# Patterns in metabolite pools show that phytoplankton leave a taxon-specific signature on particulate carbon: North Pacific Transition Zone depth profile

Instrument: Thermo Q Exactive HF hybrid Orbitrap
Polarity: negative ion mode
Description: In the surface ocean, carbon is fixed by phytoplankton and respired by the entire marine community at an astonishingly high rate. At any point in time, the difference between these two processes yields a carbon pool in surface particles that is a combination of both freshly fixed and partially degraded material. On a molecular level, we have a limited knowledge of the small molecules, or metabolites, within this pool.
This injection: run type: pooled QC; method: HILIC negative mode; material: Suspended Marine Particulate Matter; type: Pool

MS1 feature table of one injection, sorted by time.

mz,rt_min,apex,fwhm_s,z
149.009,15.47,1.2e5,8,-
61.003,15.48,3.8e5,9,-
61.027,15.48,3.4e5,38,-
86.024,15.50,1.6e5,10,-
60.974,15.51,1.9e5,36,-
118.903,15.51,1.1e5,12,-
124.051,15.53,1.5e5,9,-
95.024,15.53,1.5e5,15,-
88.003,15.54,1.4e5,42,-
225.796,15.54,1.2e5,10,-
348.870,15.56,4.3e5,33,-
61.018,15.56,4.3e5,11,-
223.798,15.58,2.0e5,32,-
61.009,15.58,1.6e5,13,-
226.054,15.58,1.2e5,9,-
123.056,15.61,2.0e5,22,-
138.019,15.61,1.2e5,22,-
214.833,15.64,3.4e5,140,-
61.036,15.66,3.3e5,103,-
191.020,15.66,1.3e5,33,-
116.906,15.66,1.1e5,21,-
132.867,15.67,3.7e5,30,-
61.009,15.67,1.7e5,13,-
60.957,15.69,3.0e5,13,-
157.015,15.70,1.1e5,37,-
61.003,15.72,1.9e5,9,-
128.035,15.72,9.5e4,7,-
227.567,15.73,2.2e5,7,-
124.051,15.73,1.6e5,5,-
61.037,15.75,1.4e5,7,-
64.000,15.75,1.3e5,7,-
256.237,15.75,7.1e4,7,-
145.051,15.77,3.6e5,5,-
131.035,15.77,2.9e5,8,-
136.051,15.77,2.3e5,7,-
105.045,15.77,1.6e5,7,-
117.018,15.77,1.1e5,6,-
98.024,15.78,1.8e5,52,-
86.024,15.78,1.2e5,9,-
195.931,15.80,9.1e4,17,-
225.796,15.81,1.1e5,5,-
96.909,15.81,9.0e4,10,-
221.801,15.84,1.4e5,12,-
227.563,15.89,2.2e5,12,-
60.974,15.92,2.2e5,22,-
61.003,15.94,3.1e5,4,-
406.017,15.94,1.5e5,6,-
227.567,15.97,2.2e5,16,-
92.024,15.98,5.0e5,8,-
130.040,15.98,2.3e5,7,-
147.067,15.98,1.8e5,11,-
61.009,15.98,1.6e5,27,-
157.051,15.98,1.3e5,9,-
320.829,16.00,1.3e5,13,-
232.875,16.00,1.0e5,15,-
128.035,16.00,9.5e4,13,-
143.071,16.00,8.3e4,11,-
162.893,16.01,2.3e5,17,-
159.067,16.03,2.2e5,10,-
61.027,16.05,3.4e5,37,-
60.974,16.05,2.3e5,49,-
138.019,16.05,1.2e5,17,-
156.894,16.06,1.8e5,13,-
322.808,16.08,1.5e5,8,-
159.893,16.09,2.1e5,10,-
160.892,16.09,1.6e5,11,-
199.170,16.09,1.3e5,9,-
406.017,16.11,1.3e5,8,-
191.019,16.12,9.4e4,10,-
117.928,16.14,1.2e5,12,-
60.979,16.15,2.5e5,5,-
91.029,16.17,5.1e5,8,-
148.051,16.17,2.9e5,10,-
82.029,16.17,2.9e5,7,-
130.040,16.17,2.5e5,8,-
124.051,16.17,2.1e5,9,-
175.062,16.17,1.8e5,10,-
98.973,16.17,1.8e5,30,-
74.024,16.17,1.7e5,7,-
116.906,16.17,1.4e5,14,-
131.036,16.20,4.5e5,10,-
120.056,16.20,3.6e5,10,-
136.051,16.20,3.4e5,8,-
105.045,16.20,3.2e5,9,-
171.067,16.20,3.2e5,8,-
163.062,16.20,3.1e5,10,-
118.040,16.20,3.1e5,10,-
122.035,16.20,2.8e5,10,-
134.035,16.20,2.6e5,22,-
157.051,16.20,2.2e5,10,-
412.846,16.20,1.7e5,41,-
123.055,16.20,1.7e5,18,-
174.937,16.23,1.9e5,76,-
276.843,16.23,1.8e5,20,-
96.976,16.23,1.1e5,10,-
61.018,16.26,4.2e5,11,-
118.903,16.26,1.1e5,8,-
117.018,16.28,1.3e5,8,-
88.003,16.28,1.2e5,19,-
61.009,16.30,2.0e5,31,-
82.029,16.31,1.6e5,4,-
82.040,16.31,1.5e5,19,-
213.073,16.31,1.0e5,12,-
121.051,16.33,1.4e5,6,-
320.828,16.33,1.3e5,9,-
116.906,16.34,8.9e4,12,-
136.891,16.36,1.7e5,51,-
61.002,16.38,3.1e5,13,-
61.027,16.41,3.3e5,7,-
406.016,16.41,1.1e5,13,-
212.835,16.42,4.1e5,19,-
157.015,16.42,1.5e5,47,-
107.024,16.45,2.0e5,5,-
143.915,16.45,1.3e5,43,-
61.018,16.47,3.6e5,18,-
227.567,16.47,1.6e5,11,-
148.051,16.48,2.0e5,4,-
227.560,16.48,1.3e5,10,-
256.237,16.48,1.0e5,7,-
61.027,16.52,3.5e5,10,-
179.882,16.53,1.6e5,63,-
199.170,16.53,8.9e4,15,-
259.840,16.55,3.0e5,60,-
82.029,16.57,4.9e5,6,-
163.062,16.57,4.5e5,10,-
134.035,16.57,4.3e5,9,-
120.056,16.57,3.8e5,6,-
150.067,16.57,3.3e5,10,-
121.051,16.57,3.1e5,10,-
81.045,16.57,2.9e5,19,-
95.024,16.57,2.5e5,9,-
171.067,16.57,2.3e5,8,-
111.019,16.57,1.2e5,7,-
82.040,16.61,2.8e5,7,-
123.055,16.61,2.5e5,20,-
98.024,16.61,2.2e5,9,-
99.925,16.63,1.8e5,50,-
276.843,16.63,1.4e5,14,-
134.894,16.64,3.9e5,52,-
60.975,16.64,1.7e5,4,-
96.941,16.64,6.8e4,13,-
227.564,16.66,2.3e5,73,-
132.867,16.66,1.2e5,8,-
143.071,16.66,1.1e5,6,-
158.008,16.66,1.0e5,14,-
434.827,16.67,2.6e5,21,-
91.039,16.67,9.0e4,12,-
162.893,16.69,1.2e5,8,-
61.009,16.71,2.1e5,17,-
196.885,16.75,3.8e5,58,-
171.139,16.75,1.7e5,86,-
352.825,16.77,2.3e5,88,-
98.973,16.77,1.5e5,31,-
117.928,16.77,1.3e5,31,-
137.940,16.77,1.3e5,13,-
60.979,16.79,1.4e5,9,-
97.972,16.80,2.4e5,14,-
82.029,16.80,2.2e5,8,-
85.028,16.80,1.2e5,8,-
118.903,16.80,1.1e5,11,-
61.027,16.82,3.4e5,37,-
61.004,16.82,1.9e5,13,-
101.035,16.82,1.4e5,36,-
60.974,16.83,1.7e5,8,-
60.975,16.85,1.6e5,7,-
232.875,16.86,3.0e5,16,-
118.040,16.86,2.0e5,19,-
133.051,16.86,1.8e5,26,-
406.016,16.86,1.3e5,38,-
472.774,16.90,1.1e5,9,-
336.860,16.91,5.1e5,73,-
121.051,16.93,1.8e5,16,-
145.051,16.94,5.0e5,18,-
136.051,16.94,3.4e5,7,-
123.055,16.94,2.6e5,10,-
131.035,16.94,2.3e5,20,-
150.067,16.94,1.9e5,10,-
74.024,16.94,1.8e5,26,-
130.040,16.94,1.7e5,22,-
110.035,16.94,1.6e5,13,-
159.067,16.94,1.5e5,24,-
175.062,16.94,1.4e5,8,-
93.008,16.94,1.0e5,8,-
111.055,16.94,9.1e4,7,-
225.796,16.96,8.0e4,6,-
157.051,16.98,1.7e5,13,-
82.029,16.99,3.4e5,5,-
82.040,16.99,2.0e5,21,-
186.078,16.99,1.3e5,16,-
99.019,16.99,8.0e4,7,-
95.024,17.01,1.8e5,20,-
162.067,17.01,1.4e5,11,-
134.865,17.01,1.0e5,8,-
120.056,17.02,2.7e5,9,-
105.045,17.02,2.5e5,26,-
450.792,17.02,2.0e5,51,-
121.040,17.02,1.5e5,8,-
260.874,17.04,1.4e5,15,-
61.018,17.07,3.2e5,22,-
60.974,17.07,1.4e5,11,-
213.073,17.07,9.9e4,12,-
456.810,17.10,2.3e5,50,-
61.005,17.10,1.6e5,8,-
346.873,17.12,4.6e5,38,-
126.935,17.13,1.0e5,17,-
143.071,17.15,1.4e5,19,-
60.957,17.16,3.5e5,32,-
61.010,17.16,1.5e5,9,-
74.024,17.16,9.7e4,5,-
196.931,17.19,3.2e5,6,-
111.056,17.19,9.5e4,7,-
61.009,17.21,2.3e5,23,-
88.003,17.21,1.5e5,55,-
144.975,17.21,7.2e4,8,-
61.027,17.23,2.7e5,7,-
121.051,17.23,2.1e5,12,-
107.024,17.23,1.2e5,6,-
116.934,17.24,4.7e5,179,-
60.957,17.26,3.1e5,23,-
221.801,17.26,1.6e5,22,-
110.035,17.26,1.3e5,24,-
60.974,17.27,1.5e5,18,-
128.035,17.27,8.1e4,9,-
157.051,17.29,2.9e5,10,-
130.040,17.29,2.4e5,9,-
186.078,17.29,1.4e5,14,-
61.027,17.30,2.8e5,4,-
134.864,17.30,1.7e5,16,-
215.074,17.32,8.1e4,8,-
348.870,17.33,3.6e5,35,-
132.867,17.33,2.5e5,14,-
61.027,17.38,3.3e5,23,-
221.801,17.38,1.5e5,10,-
116.906,17.38,9.3e4,21,-
350.868,17.38,9.0e4,11,-
213.073,17.43,1.1e5,9,-
406.017,17.43,1.1e5,15,-
374.807,17.45,1.4e5,39,-
117.018,17.45,1.3e5,30,-
61.002,17.48,4.5e5,12,-
114.019,17.49,8.3e4,9,-
61.018,17.51,2.1e5,9,-
131.036,17.53,3.4e5,5,-
124.051,17.53,1.5e5,6,-
60.957,17.54,3.7e5,22,-
122.035,17.54,2.4e5,10,-
82.040,17.54,1.9e5,16,-
162.067,17.54,1.2e5,5,-
137.940,17.56,2.7e5,51,-
61.004,17.57,2.6e5,14,-
179.882,17.59,3.2e5,10,-
260.874,17.59,1.4e5,31,-
197.885,17.60,1.2e5,10,-
216.854,17.62,2.1e5,7,-
86.024,17.62,2.1e5,17,-
260.840,17.62,1.8e5,7,-
118.926,17.62,1.5e5,9,-
95.024,17.63,2.1e5,23,-
108.019,17.63,2.0e5,13,-
110.035,17.63,2.0e5,9,-
194.906,17.63,1.9e5,8,-
157.015,17.63,1.5e5,38,-
125.035,17.63,1.4e5,29,-
134.035,17.65,3.6e5,6,-
136.051,17.65,3.5e5,7,-
92.024,17.65,3.2e5,8,-
105.045,17.65,3.0e5,10,-
122.035,17.65,3.0e5,6,-
118.040,17.65,3.0e5,8,-
130.040,17.65,2.7e5,6,-
157.051,17.65,2.3e5,12,-
159.067,17.65,2.3e5,9,-
133.051,17.65,2.1e5,8,-
175.062,17.65,1.8e5,6,-
131.036,17.67,3.9e5,6,-
120.056,17.67,3.4e5,7,-
148.051,17.67,3.4e5,8,-
121.051,17.67,3.4e5,12,-
163.062,17.67,2.9e5,15,-
150.067,17.67,2.6e5,7,-
171.067,17.67,2.4e5,6,-
107.024,17.67,2.1e5,8,-
162.067,17.67,1.9e5,8,-
186.078,17.67,1.7e5,7,-
189.078,17.67,1.4e5,8,-
276.843,17.67,1.2e5,7,-
137.035,17.67,1.1e5,8,-
132.900,17.67,1.1e5,6,-
165.019,17.68,3.1e5,8,-
213.073,17.68,1.0e5,8,-
515.164,17.70,2.4e5,5,-
227.563,17.70,2.3e5,15,-
135.894,17.70,1.6e5,10,-
126.935,17.70,9.9e4,7,-
88.003,17.76,1.6e5,54,-
114.019,17.76,1.3e5,21,-
79.956,17.76,1.1e5,14,-
123.055,17.78,2.5e5,17,-
199.170,17.78,1.2e5,14,-
60.957,17.82,3.5e5,22,-
227.561,17.82,2.2e5,10,-
60.975,17.82,1.9e5,22,-
171.067,17.82,1.2e5,5,-
116.906,17.84,1.3e5,19,-
61.998,17.85,2.0e5,13,-
174.937,17.85,1.0e5,8,-
61.003,17.88,2.7e5,22,-
118.903,17.90,1.1e5,38,-
149.046,17.90,8.1e4,6,-
92.024,17.92,4.4e5,6,-
136.051,17.92,4.3e5,10,-
163.062,17.92,3.7e5,11,-
65.013,17.92,3.1e5,5,-
107.024,17.92,2.7e5,5,-
121.051,17.92,2.4e5,22,-
81.045,17.92,2.1e5,15,-
82.040,17.92,2.1e5,12,-
186.078,17.92,1.7e5,5,-
111.019,17.92,1.6e5,11,-
175.062,17.92,1.4e5,5,-
177.078,17.92,1.1e5,7,-
138.067,17.92,1.0e5,4,-
131.082,17.93,1.8e5,15,-
147.067,17.93,1.4e5,10,-
110.035,17.95,1.8e5,8,-
99.019,17.95,8.4e4,7,-
171.067,17.96,2.5e5,10,-
369.040,17.96,1.0e5,16,-
122.035,17.98,2.9e5,21,-
227.560,17.98,2.4e5,12,-
130.040,17.98,2.1e5,22,-
60.979,17.98,1.9e5,21,-
226.054,17.98,1.1e5,27,-
199.170,17.98,9.2e4,16,-
112.936,17.99,1.9e5,9,-
97.040,17.99,1.4e5,19,-
223.798,17.99,1.2e5,8,-
450.792,17.99,1.1e5,8,-
165.019,17.99,1.1e5,7,-
85.028,18.01,1.2e5,6,-
116.906,18.01,1.1e5,8,-
117.019,18.02,9.9e4,8,-
191.019,18.04,2.4e5,24,-
171.139,18.06,1.8e5,54,-
352.824,18.07,1.8e5,14,-
216.831,18.07,1.5e5,14,-
138.019,18.07,1.4e5,14,-
60.957,18.09,2.6e5,11,-
98.024,18.10,2.0e5,19,-
114.019,18.10,1.3e5,9,-
143.915,18.12,1.5e5,6,-
61.009,18.13,2.7e5,40,-
162.067,18.13,1.4e5,16,-
61.027,18.15,3.3e5,21,-
61.004,18.15,2.3e5,36,-
143.071,18.15,1.0e5,7,-
134.864,18.16,1.1e5,17,-
101.023,18.18,3.4e5,138,-
60.974,18.18,1.8e5,16,-
61.005,18.18,1.4e5,8,-
174.937,18.18,1.0e5,7,-
374.807,18.20,1.4e5,16,-
107.933,18.20,1.0e5,12,-
294.850,18.20,9.4e4,13,-
221.801,18.21,1.6e5,17,-
223.798,18.23,1.4e5,36,-
227.563,18.24,2.1e5,44,-
258.882,18.24,1.2e5,10,-
144.975,18.24,9.7e4,24,-
116.906,18.27,8.2e4,8,-
143.915,18.29,1.4e5,10,-
148.051,18.30,4.0e5,5,-
92.024,18.30,3.6e5,12,-
95.024,18.30,2.6e5,7,-
107.024,18.30,2.3e5,18,-
120.056,18.30,2.0e5,6,-
150.067,18.30,1.9e5,25,-
124.051,18.30,1.3e5,9,-
61.009,18.32,2.2e5,17,-
123.056,18.32,1.6e5,8,-
227.560,18.34,2.1e5,16,-
380.823,18.34,8.4e4,10,-
212.835,18.35,3.6e5,49,-
214.833,18.35,3.4e5,14,-
348.870,18.35,3.1e5,88,-
61.028,18.37,1.7e5,6,-
227.558,18.40,1.5e5,14,-
152.917,18.41,3.8e5,12,-
121.051,18.41,2.1e5,17,-
98.024,18.43,1.8e5,60,-
97.040,18.43,1.2e5,19,-
68.013,18.45,4.1e5,12,-
145.051,18.45,3.5e5,4,-
82.029,18.45,2.8e5,13,-
134.035,18.45,2.4e5,10,-
82.040,18.45,2.2e5,8,-
65.013,18.45,2.1e5,5,-
105.045,18.45,2.1e5,8,-
123.056,18.45,1.9e5,8,-
171.067,18.45,1.8e5,4,-
